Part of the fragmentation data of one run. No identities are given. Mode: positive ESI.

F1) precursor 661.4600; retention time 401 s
[
(661.466 100)
(133.085 69)
(652.953 54)
(177.113 44)
(89.058 39)
(326.712 38)
(227.096 34)
(471.347 32)
(336.770 29)
(644.436 29)
(608.879 28)
(655.922 27)
(658.403 27)
(254.283 27)
(656.064 27)
(166.085 26)
(393.229 26)
(631.417 26)
]

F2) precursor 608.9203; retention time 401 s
[
(586.346 100)
(133.085 86)
(135.103 63)
(296.186 60)
(265.168 59)
(357.772 59)
(394.155 58)
(481.282 58)
(155.097 57)
(237.132 55)
(576.362 55)
(210.122 54)
(221.132 54)
(524.822 54)
(164.105 53)
(328.176 52)
(279.201 51)
(358.781 51)
]

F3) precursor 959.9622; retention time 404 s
[
(959.950 100)
(957.627 86)
(191.083 51)
(189.050 47)
(718.182 41)
(583.763 39)
(826.330 38)
(369.126 38)
(895.504 38)
(89.060 36)
(467.286 36)
(517.277 36)
(957.781 36)
(444.172 35)
(457.217 35)
(957.990 35)
(512.334 34)
(941.578 34)
]

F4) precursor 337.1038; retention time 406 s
[
(337.106 100)
(89.062 40)
(125.023 30)
(113.139 26)
(319.285 26)
(283.161 25)
(303.178 25)
(335.178 23)
(335.283 18)
(253.073 16)
(261.109 13)
(319.935 12)
]

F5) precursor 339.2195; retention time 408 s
[
(85.106 100)
(156.184 58)
(233.063 56)
(171.016 50)
(143.004 48)
(178.057 48)
(98.068 47)
(113.139 46)
(328.731 46)
(337.099 45)
(99.116 42)
(323.983 42)
(163.151 37)
(197.218 35)
(161.018 35)
(239.092 29)
(80.945 23)
(114.926 18)
]

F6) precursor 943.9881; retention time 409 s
[
(943.990 100)
(438.355 36)
(642.212 35)
(599.356 32)
(383.177 31)
(498.054 31)
(805.474 28)
(171.102 27)
(473.001 27)
(584.445 27)
(844.128 27)
(385.177 26)
(561.257 26)
(831.091 26)
(399.287 25)
(466.225 25)
(501.236 25)
(586.316 24)
]

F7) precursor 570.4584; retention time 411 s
[
(570.453 100)
(553.435 61)
(178.113 41)
(133.102 39)
(220.137 37)
(97.104 33)
(488.355 33)
(275.064 32)
(327.072 32)
(532.557 31)
(353.226 29)
(472.280 29)
(523.044 29)
(554.430 29)
(111.120 28)
(400.261 28)
(85.069 27)
(247.163 27)
]

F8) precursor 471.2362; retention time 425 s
[
(471.237 100)
(197.020 14)
(166.092 13)
(281.251 10)
(232.914 10)
(345.253 10)
(381.200 9)
(373.212 9)
(437.324 9)
(393.228 9)
(469.398 9)
(140.072 9)
(408.322 8)
(203.051 8)
(412.862 8)
(377.209 7)
(365.887 7)
(426.262 7)
]

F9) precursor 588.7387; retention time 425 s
[
(133.084 100)
(177.113 52)
(372.286 49)
(274.191 41)
(144.079 38)
(102.069 36)
(588.739 35)
(177.040 35)
(155.105 34)
(339.259 34)
(124.088 33)
(471.225 33)
(582.752 33)
(89.061 32)
(513.973 32)
(82.946 30)
(188.102 30)
(583.067 29)
]

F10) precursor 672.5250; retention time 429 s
[
(672.526 100)
(173.152 38)
(231.194 36)
(515.253 31)
(115.109 29)
(638.374 26)
(642.333 26)
(365.275 25)
(450.310 25)
(476.900 23)
(669.415 23)
(327.266 22)
(309.186 22)
(184.070 21)
(303.210 21)
(217.848 21)
(472.241 21)
(657.439 21)
]

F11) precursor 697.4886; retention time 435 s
[
(697.487 100)
(553.275 53)
(210.125 48)
(94.093 47)
(311.279 43)
(133.087 42)
(349.782 42)
(408.286 42)
(239.083 42)
(329.313 39)
(473.058 38)
(132.985 37)
(630.153 36)
(196.128 36)
(367.257 35)
(679.944 35)
(681.489 35)
(527.016 34)
]

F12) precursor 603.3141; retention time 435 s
[
(603.314 100)
(221.145 13)
(133.085 12)
(242.259 10)
(414.317 10)
(178.116 10)
(600.929 10)
(328.248 10)
(601.348 10)
(95.087 9)
(364.037 8)
(392.771 8)
(243.148 8)
(243.176 8)
(140.069 8)
(175.100 8)
(237.910 8)
(233.114 7)
]

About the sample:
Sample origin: Homo sapiens
Mass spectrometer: maXis
Time: week 8
Treatment: personal products resumed
Material: skin swab, Armpit
Clinical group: healthy
Method: C18 positive ESI, maXis Q-TOF
Title: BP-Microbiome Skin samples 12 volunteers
